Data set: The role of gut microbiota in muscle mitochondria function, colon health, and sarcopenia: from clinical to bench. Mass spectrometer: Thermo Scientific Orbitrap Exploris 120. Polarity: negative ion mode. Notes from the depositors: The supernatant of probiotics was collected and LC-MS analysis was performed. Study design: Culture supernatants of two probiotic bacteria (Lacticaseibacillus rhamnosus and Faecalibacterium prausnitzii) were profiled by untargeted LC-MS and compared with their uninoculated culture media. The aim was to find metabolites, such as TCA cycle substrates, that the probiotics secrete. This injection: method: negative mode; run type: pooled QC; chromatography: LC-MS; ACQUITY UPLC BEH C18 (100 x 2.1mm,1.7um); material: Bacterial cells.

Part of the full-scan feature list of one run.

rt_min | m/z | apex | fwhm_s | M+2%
2.31 | 241.1 | 8.7e7 | 3 | -
2.31 | 483.2 | 1.9e7 | 3 | -
2.31 | 279.1 | 3.4e6 | 3 | -
2.31 | 745.4 | 2.7e6 | 3 | -
2.32 | 314.1 | 1.0e7 | 3 | -
2.32 | 155.0 | 5.6e6 | 3 | -
2.33 | 265.1 | 3.8e6 | 3 | -
2.33 | 887.5 | 3.6e6 | 5 | 15
2.34 | 227.1 | 8.6e6 | 5 | -
2.34 | 105.0 | 3.1e6 | 3 | -
2.34 | 245.1 | 3.0e6 | 5 | -
2.35 | 147.1 | 9.1e6 | 3 | -
2.38 | 326.2 | 1.5e7 | 3 | 2
2.39 | 201.1 | 3.1e7 | 3 | -
2.39 | 235.1 | 6.7e6 | 3 | -
2.39 | 586.3 | 6.5e6 | 3 | 7
2.40 | 259.1 | 3.3e7 | 3 | 16
2.40 | 519.2 | 8.7e6 | 3 | -
2.40 | 221.1 | 6.6e6 | 4 | -
2.41 | 231.1 | 3.0e7 | 4 | -
2.41 | 312.2 | 7.0e6 | 3 | -
2.41 | 572.2 | 4.8e6 | 3 | -
2.41 | 242.1 | 2.9e6 | 3 | -
2.42 | 286.2 | 7.3e6 | 3 | 4
2.42 | 251.1 | 2.6e6 | 4 | -
2.43 | 316.2 | 5.2e6 | 7 | -
2.43 | 300.2 | 2.9e6 | 4 | -
2.44 | 391.2 | 3.1e6 | 7 | -
2.49 | 455.2 | 3.3e7 | 3 | -
2.49 | 228.1 | 9.5e6 | 4 | -
2.49 | 459.2 | 4.7e6 | 5 | -
2.50 | 312.2 | 4.5e6 | 3 | -
2.50 | 540.3 | 4.5e6 | 3 | -
2.51 | 241.1 | 1.0e7 | 3 | -
2.51 | 407.2 | 4.3e6 | 4 | -
2.51 | 116.0 | 3.4e6 | 4 | -
2.54 | 383.2 | 2.5e7 | 4 | 2
2.54 | 342.2 | 5.8e6 | 3 | -
2.54 | 251.1 | 5.0e6 | 3 | -
2.54 | 249.1 | 2.7e6 | 3 | -
